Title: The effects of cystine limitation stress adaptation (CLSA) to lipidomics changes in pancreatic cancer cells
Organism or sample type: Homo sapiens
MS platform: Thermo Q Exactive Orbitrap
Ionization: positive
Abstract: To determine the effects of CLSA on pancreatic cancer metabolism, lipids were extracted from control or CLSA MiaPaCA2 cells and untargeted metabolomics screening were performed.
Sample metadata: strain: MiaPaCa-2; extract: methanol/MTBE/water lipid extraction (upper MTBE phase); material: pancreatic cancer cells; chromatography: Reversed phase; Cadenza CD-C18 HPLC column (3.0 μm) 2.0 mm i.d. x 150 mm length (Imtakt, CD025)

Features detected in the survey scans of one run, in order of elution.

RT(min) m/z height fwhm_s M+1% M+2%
24.63 342.2275 5.8e5 53 - -
24.63 370.2587 5.8e5 13 - -
24.63 446.2753 5.7e5 30 - -
24.63 502.3377 5.1e5 46 - -
24.63 488.3221 5.1e5 38 - -
24.63 276.2170 4.9e5 64 - -
24.63 448.2542 4.7e5 50 - -
24.63 235.2380 4.7e5 35 - -
24.63 414.2850 4.6e5 37 - -
24.63 826.6671 4.6e5 13 - -
24.63 300.1806 4.5e5 17 - -
24.63 348.2744 4.2e5 29 - -
24.63 552.3379 4.2e5 22 - -
24.63 566.3537 3.9e5 61 - -
24.63 249.2537 3.8e5 50 - -
24.63 318.2640 3.7e5 17 - -
24.63 520.3123 3.6e5 19 - -
24.69 822.6732 4.8e6 13 55 -
24.69 619.5271 3.2e6 17 40 -
24.69 828.6814 2.5e6 30 - -
24.69 404.2643 2.5e6 169 - -
24.69 448.2905 2.1e6 116 - -
24.69 946.7260 1.5e6 17 75 -
24.69 350.2535 1.3e6 77 - -
24.69 464.3221 1.3e6 107 - -
24.69 492.3168 1.3e6 76 34 -
24.69 536.3433 1.0e6 91 - -
24.69 520.3483 1.0e6 28 42 -
24.69 336.2379 7.9e5 25 - -
24.69 460.3268 7.3e5 28 - -
24.69 430.2802 7.2e5 52 - -
24.69 374.2901 7.0e5 68 - -
24.69 490.3013 6.8e5 45 - -
24.69 476.2857 6.6e5 48 - -
24.69 444.2956 6.3e5 73 - -
24.69 465.3771 5.8e5 45 - -
24.69 458.3115 5.5e5 47 - -
24.69 480.3170 5.4e5 46 - -
24.69 848.6890 5.3e5 13 - -
24.69 448.3271 5.2e5 57 - -
